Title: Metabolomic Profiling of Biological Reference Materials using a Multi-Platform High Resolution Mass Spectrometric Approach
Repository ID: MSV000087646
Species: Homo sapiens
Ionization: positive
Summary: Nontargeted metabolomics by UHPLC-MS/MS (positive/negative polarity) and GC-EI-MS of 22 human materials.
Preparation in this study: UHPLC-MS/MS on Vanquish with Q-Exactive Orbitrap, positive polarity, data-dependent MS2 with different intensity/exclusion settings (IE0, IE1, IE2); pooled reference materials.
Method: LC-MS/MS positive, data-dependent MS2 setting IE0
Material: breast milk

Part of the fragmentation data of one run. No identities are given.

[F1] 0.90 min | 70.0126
{"peakList": [[56.9651,10000],[67.5101,1963]]}

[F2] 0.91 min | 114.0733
{"peakList": [[72.9371,10000],[90.9477,6196],[91.0573,2030],[108.9583,1620],[73.0468,447],[72.0808,410]]}

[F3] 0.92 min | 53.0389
{"peakList": [[53.0389,10000],[51.0233,707],[50.0155,235]]}

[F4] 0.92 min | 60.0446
{"peakList": [[60.0447,10000],[54.0058,83],[53.9364,53],[53.0806,51]]}

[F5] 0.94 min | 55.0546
{"peakList": [[55.0546,10000],[53.0390,3469],[53.0026,1661],[51.0233,175]]}

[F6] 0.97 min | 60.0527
{"peakList": [[60.0528,10000],[57.9320,83]]}

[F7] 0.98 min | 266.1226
{"peakList": [[241.0914,10000],[243.1070,5493],[199.0444,4812],[156.9977,2949],[266.1237,1332],[197.0290,1272],[185.0295,1035],[142.9822,729],[116.9661,608],[201.0607,450],[102.9037,348],[76.0247,338]]}

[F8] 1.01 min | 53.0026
{"peakList": [[53.0026,10000],[51.0233,255],[50.0155,102]]}

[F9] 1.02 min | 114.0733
{"peakList": [[72.9372,10000],[90.9477,6353],[91.0574,2052],[108.9583,1615],[73.0468,469],[72.0808,436]]}

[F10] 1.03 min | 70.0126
{"peakList": [[56.9651,10000],[67.5100,2375]]}

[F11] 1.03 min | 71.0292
{"peakList": [[59.5214,10000],[71.0291,5889],[68.5264,4529],[55.9348,1586],[58.9981,1257],[56.9651,1055],[50.5161,957],[69.0269,887],[60.0218,882],[62.3299,538],[51.1502,458]]}

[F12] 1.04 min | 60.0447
{"peakList": [[60.0447,10000],[54.0058,80]]}

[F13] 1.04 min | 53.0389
{"peakList": [[53.0389,10000],[51.0233,728],[50.0155,251]]}

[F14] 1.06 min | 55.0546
{"peakList": [[55.0546,10000],[53.0390,3298],[53.0025,1409],[51.0233,186]]}

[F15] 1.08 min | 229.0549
{"peakList": [[144.9611,10000],[187.0083,3716],[116.9662,1746],[229.0538,715],[174.8797,563],[150.9855,454]]}

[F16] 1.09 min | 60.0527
{"peakList": [[60.0528,10000],[54.0059,109]]}

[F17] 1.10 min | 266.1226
{"peakList": [[241.0912,10000],[243.1068,5835],[199.0443,5176],[156.9976,3125],[197.0286,1571],[142.9821,1312],[266.1235,1144],[185.0287,885],[116.9660,587],[67.9295,397],[75.9582,369]]}

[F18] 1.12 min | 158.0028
{"peakList": [[125.0025,10000],[106.9919,3037],[97.0076,2257],[78.9970,324]]}

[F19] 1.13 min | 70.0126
{"peakList": [[56.9651,10000],[67.5100,1980]]}

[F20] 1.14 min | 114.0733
{"peakList": [[72.9371,10000],[90.9477,6499],[91.0574,1888],[108.9583,1624],[73.0468,466],[72.0808,449]]}

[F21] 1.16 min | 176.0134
{"peakList": [[125.0025,10000],[158.0029,3779],[106.9919,3269],[176.0134,2329],[97.0076,1501],[167.0497,344]]}

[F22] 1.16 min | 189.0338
{"peakList": [[125.0025,10000],[152.9975,8862],[106.9919,3953],[134.9869,3149],[189.0338,2729],[97.0076,1027],[167.0498,438],[55.0547,380]]}

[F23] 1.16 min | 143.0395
{"peakList": [[120.0236,10000],[97.0076,1954],[133.0076,567],[102.0129,418],[78.9969,319]]}

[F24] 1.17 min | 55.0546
{"peakList": [[55.0546,10000],[53.0390,3643],[53.0026,1656],[51.0233,226]]}

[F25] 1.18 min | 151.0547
{"peakList": [[97.0076,10000],[151.0542,9116],[128.0193,1187],[133.0076,1135],[78.9970,815],[55.0545,431],[100.0245,377],[146.0298,302]]}

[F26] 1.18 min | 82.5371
{"peakList": [[71.0292,10000],[80.0344,4434],[58.9981,2861],[77.0084,2483],[59.9988,865],[55.0546,841],[78.0092,571],[60.0217,464],[62.0237,359]]}

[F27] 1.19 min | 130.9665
{"peakList": [[97.0076,10000],[125.9611,4045],[107.9504,2206],[71.9294,1829],[121.0274,1776],[89.9399,1522],[78.9970,1045],[130.9665,864],[84.9596,760],[120.0238,757],[107.0008,689],[88.0756,525],[103.0249,470],[72.9373,463],[105.0034,397],[90.9477,371],[88.9901,363],[125.0026,359],[121.0354,328]]}

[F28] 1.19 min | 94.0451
{"peakList": [[71.0292,10000],[80.0343,5142],[92.0307,762],[62.0240,555],[56.9652,483],[75.0710,325]]}

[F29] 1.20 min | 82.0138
{"peakList": [[71.0291,10000],[58.9981,5342],[77.0083,4075],[80.0344,3823],[82.0138,721]]}

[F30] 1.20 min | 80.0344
{"peakList": [[71.0291,10000],[56.9651,5543],[80.0344,4291],[53.0026,1947],[58.9980,1020],[77.0083,1012],[58.9611,989],[77.0128,913],[60.0217,679],[69.0268,551],[53.0389,516],[68.0117,360],[77.0169,360]]}

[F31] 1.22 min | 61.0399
{"peakList": [[61.0399,10000],[56.9651,1436]]}

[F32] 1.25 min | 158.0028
{"peakList": [[125.0026,10000],[106.9920,3816],[97.0076,2206],[78.9969,465]]}

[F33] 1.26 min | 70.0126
{"peakList": [[56.9651,10000],[67.5100,2222],[58.5048,447]]}

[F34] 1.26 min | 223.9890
{"peakList": [[218.9835,10000],[190.9886,1087],[200.9728,617],[199.0443,497],[156.9974,454]]}

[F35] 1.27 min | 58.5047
{"peakList": [[56.9651,10000]]}

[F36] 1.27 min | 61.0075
{"peakList": [[56.9651,10000]]}

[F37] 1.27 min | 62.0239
{"peakList": [[59.5214,10000],[58.9981,2559],[60.0217,638],[50.5162,512]]}

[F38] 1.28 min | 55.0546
{"peakList": [[55.0546,10000],[53.0390,3586],[53.0026,1560]]}

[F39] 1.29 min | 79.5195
{"peakList": [[56.9651,10000],[76.5152,2510],[67.5100,2369],[71.0292,867],[59.5213,393],[58.5048,374]]}

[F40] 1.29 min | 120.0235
{"peakList": [[120.0237,10000],[97.0076,6079],[102.0220,2360],[78.9970,1040],[102.0132,417],[84.0114,360],[60.9867,319],[60.9955,212]]}
